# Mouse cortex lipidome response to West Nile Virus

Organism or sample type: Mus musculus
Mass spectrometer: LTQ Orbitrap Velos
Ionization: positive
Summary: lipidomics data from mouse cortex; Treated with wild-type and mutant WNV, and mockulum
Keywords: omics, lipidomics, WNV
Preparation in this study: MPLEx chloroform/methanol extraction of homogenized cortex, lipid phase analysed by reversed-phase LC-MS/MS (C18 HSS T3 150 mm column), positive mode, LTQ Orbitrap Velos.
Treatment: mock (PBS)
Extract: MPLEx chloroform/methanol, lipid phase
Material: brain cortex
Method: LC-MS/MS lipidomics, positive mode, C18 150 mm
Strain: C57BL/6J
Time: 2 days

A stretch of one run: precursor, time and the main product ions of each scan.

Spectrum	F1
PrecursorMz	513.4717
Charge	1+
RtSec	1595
mass/charge | rel_int
230.1237 | 1.000
429.3015 | 0.038
434.0845 | 0.029
450.4726 | 0.040
453.3225 | 0.033
455.3481 | 0.041
468.5307 | 0.094
495.1765 | 0.111
496.2971 | 0.030
505.3157 | 0.040
$$$$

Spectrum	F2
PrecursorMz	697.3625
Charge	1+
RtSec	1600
mass/charge | rel_int
393.2887 | 0.080
556.4764 | 0.051
573.5479 | 0.043
577.6033 | 0.156
598.8724 | 0.096
599.5206 | 1.000
637.3923 | 0.177
652.4805 | 0.043
679.4710 | 0.060
680.3464 | 0.043
$$$$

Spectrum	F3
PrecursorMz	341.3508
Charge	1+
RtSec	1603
mass/charge | rel_int
123.1457 | 0.467
229.1604 | 0.202
253.1777 | 0.220
267.3157 | 0.190
269.2945 | 0.485
285.2762 | 0.731
309.3494 | 0.288
323.2860 | 1.000
325.1220 | 0.269
339.2668 | 0.199
$$$$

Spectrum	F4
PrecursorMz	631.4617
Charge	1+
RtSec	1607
mass/charge | rel_int
291.2990 | 0.052
323.3051 | 0.058
327.2487 | 1.000
327.9121 | 0.053
341.1540 | 0.058
350.2913 | 0.109
546.1366 | 0.062
557.7946 | 0.087
570.2834 | 0.099
599.6121 | 0.062
$$$$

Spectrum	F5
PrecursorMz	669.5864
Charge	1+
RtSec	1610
mass/charge | rel_int
298.3121 | 0.572
383.0789 | 0.441
477.2201 | 0.256
571.5050 | 0.980
609.5812 | 0.457
611.4611 | 0.257
613.4974 | 1.000
626.3271 | 0.271
641.9386 | 0.412
651.9361 | 0.797
$$$$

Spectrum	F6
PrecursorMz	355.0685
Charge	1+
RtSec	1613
mass/charge | rel_int
266.9485 | 1.000
284.9098 | 0.057
299.2444 | 0.044
319.2479 | 0.097
337.3442 | 0.091
338.7235 | 0.151
$$$$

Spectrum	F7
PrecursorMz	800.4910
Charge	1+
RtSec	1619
mass/charge | rel_int
239.1199 | 0.133
562.4792 | 0.465
659.5660 | 0.090
713.4540 | 0.080
739.3018 | 0.113
741.6475 | 0.080
742.6316 | 0.097
757.4366 | 0.095
782.4618 | 1.000
783.5106 | 0.100
$$$$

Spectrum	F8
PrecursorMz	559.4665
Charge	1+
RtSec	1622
mass/charge | rel_int
280.3261 | 0.114
474.4429 | 0.264
479.0019 | 0.140
496.4500 | 1.000
499.4360 | 0.109
501.4999 | 0.140
514.2974 | 0.121
524.6393 | 0.109
541.2906 | 0.240
542.6466 | 0.354
$$$$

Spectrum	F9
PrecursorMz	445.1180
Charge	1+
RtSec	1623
mass/charge | rel_int
203.1820 | 0.074
243.1978 | 0.077
311.7322 | 0.056
327.2895 | 0.108
387.3151 | 0.130
400.2696 | 0.066
426.4040 | 0.073
427.2827 | 0.468
429.1774 | 1.000
435.4471 | 0.089
$$$$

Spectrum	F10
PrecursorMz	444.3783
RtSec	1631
mass/charge | rel_int
137.9552 | 0.207
342.2052 | 0.312
358.8837 | 0.276
361.1851 | 0.254
381.2068 | 0.461
399.3896 | 1.000
401.2105 | 0.251
426.3933 | 0.975
427.4796 | 0.371
429.0481 | 0.324
$$$$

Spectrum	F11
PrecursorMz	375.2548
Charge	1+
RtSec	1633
mass/charge | rel_int
170.0407 | 0.152
172.2203 | 0.043
206.0186 | 0.330
236.2416 | 0.031
292.1164 | 0.471
323.3419 | 0.024
357.2798 | 0.038
358.2258 | 1.000
359.1346 | 0.038
$$$$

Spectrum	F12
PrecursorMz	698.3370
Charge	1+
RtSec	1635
mass/charge | rel_int
329.0959 | 0.066
330.0994 | 0.045
409.0611 | 0.040
410.0665 | 0.027
541.1554 | 0.121
542.1587 | 0.333
597.2181 | 0.221
598.2215 | 1.000
653.2780 | 0.065
654.2838 | 0.902
$$$$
